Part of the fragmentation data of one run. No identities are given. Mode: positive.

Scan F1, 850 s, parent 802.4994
215.090	2
271.149	3
287.150	6
303.147	2
328.984	2
375.203	3
391.193	2
420.233	2
435.215	2
480.261	2
567.294	4
669.428	5
670.425	3
798.546	3
798.593	4
799.582	3
800.550	3
802.503	100

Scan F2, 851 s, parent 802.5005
215.087	4
233.186	2
234.187	2
243.121	3
262.106	2
287.144	4
315.178	3
375.204	3
426.918	2
567.307	3
669.421	5
729.403	2
781.527	2
798.548	7
799.490	4
799.530	2
800.462	2
802.503	100

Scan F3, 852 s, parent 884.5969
89.054	10
133.084	12
163.114	8
193.116	6
233.187	17
277.218	18
311.297	100
312.297	9
639.372	7
713.451	26
714.455	17
714.520	8
715.436	9
757.470	19
758.486	10
801.496	9
867.583	12
884.600	82

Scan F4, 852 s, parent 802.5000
133.084	2
164.110	3
177.109	3
199.093	4
216.094	3
259.119	2
287.149	3
361.225	3
375.197	3
463.246	5
523.280	2
552.311	3
669.420	11
670.442	2
730.410	4
798.542	7
799.541	2
802.501	100

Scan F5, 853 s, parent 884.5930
89.055	11
91.050	5
131.068	9
133.081	14
165.088	7
233.189	11
257.140	6
277.218	13
311.292	55
312.300	19
375.206	6
391.218	6
713.448	31
714.445	8
757.477	12
867.584	8
868.578	9
884.598	100

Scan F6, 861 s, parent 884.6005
89.051	7
133.080	23
177.107	12
209.114	8
221.136	11
227.122	8
233.197	18
256.105	8
277.220	16
288.141	8
311.295	16
321.248	14
713.433	17
714.444	19
715.455	10
867.576	16
868.572	14
884.600	100

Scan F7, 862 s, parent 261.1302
177.113	5
261.130	100

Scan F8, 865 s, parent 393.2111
90.974	4
144.926	10
208.907	8
242.843	5
275.014	6
295.093	8
331.001	9
346.978	4
361.656	8
393.212	100

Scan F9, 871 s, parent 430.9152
89.058	11
90.976	18
121.063	12
133.082	33
158.962	64
184.889	12
226.949	100
226.996	12
227.173	12
264.862	12
265.955	11
294.949	18
295.096	12
296.880	12
397.257	14
415.248	48
424.267	14
428.229	16

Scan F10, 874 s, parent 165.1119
107.059	20
108.061	7
124.085	19
137.105	5
147.088	7
148.084	41
165.112	100

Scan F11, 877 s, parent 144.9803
121.963	100
123.962	15
131.959	11
133.957	5
144.980	83

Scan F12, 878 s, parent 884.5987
87.040	5
89.044	4
90.972	4
131.068	7
133.084	24
135.114	5
150.073	5
161.132	5
233.195	17
257.131	5
259.210	4
277.210	13
279.229	4
295.161	5
312.956	5
324.890	6
627.691	4
884.597	100

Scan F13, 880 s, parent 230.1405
86.093	13
124.086	9
142.979	5
149.079	11
152.952	6
182.971	5
184.977	9
187.984	14
230.143	100

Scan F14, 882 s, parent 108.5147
85.006	18
87.001	100
89.006	26
90.995	16
96.006	94
97.009	24
99.865	13
100.012	24

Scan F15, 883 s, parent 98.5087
86.999	100
87.097	16
88.002	11
92.947	11
95.008	16
96.007	61
97.006	46

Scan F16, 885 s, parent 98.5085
87.001	100
88.001	8
91.944	7
96.010	19
97.005	9

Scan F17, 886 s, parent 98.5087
86.002	8
87.001	100
88.000	11
95.008	7
96.004	32
96.069	10
97.004	25

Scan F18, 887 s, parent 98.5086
86.999	100
88.000	7
95.979	14
96.006	31
97.003	9

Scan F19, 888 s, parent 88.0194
87.000	100
88.003	23

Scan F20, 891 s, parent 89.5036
77.996	15
78.492	6
86.003	7
86.501	9
87.000	100
87.501	10

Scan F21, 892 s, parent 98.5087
77.993	9
82.993	7
86.002	22
87.001	100
88.950	5
96.005	64

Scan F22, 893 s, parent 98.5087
87.000	100
87.090	4
88.940	4
96.006	88

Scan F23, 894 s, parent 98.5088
77.999	6
86.002	19
87.001	100
90.944	14
95.007	9
95.951	5
96.006	70
96.087	5

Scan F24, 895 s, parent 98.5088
77.994	5
86.001	13
87.000	100
88.003	5
95.010	5
96.007	78
97.007	6

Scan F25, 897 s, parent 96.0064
77.994	6
87.000	100
88.000	6
89.937	4
89.995	5
90.066	5
90.945	11
93.931	4
96.006	36

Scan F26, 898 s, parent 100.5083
76.929	12
77.992	12
86.005	10
87.001	100
88.002	20
88.998	10
90.945	36
91.944	7
95.002	13
96.007	63
96.112	4

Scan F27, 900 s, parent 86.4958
74.935	73
77.991	100
78.997	77

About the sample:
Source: Citrus sinensis
Instrument: maXis 4G
This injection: material: leaf; extract: ethanol (100%)
Title: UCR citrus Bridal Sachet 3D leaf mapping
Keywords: citrus, orange, HLB, greening, leaf
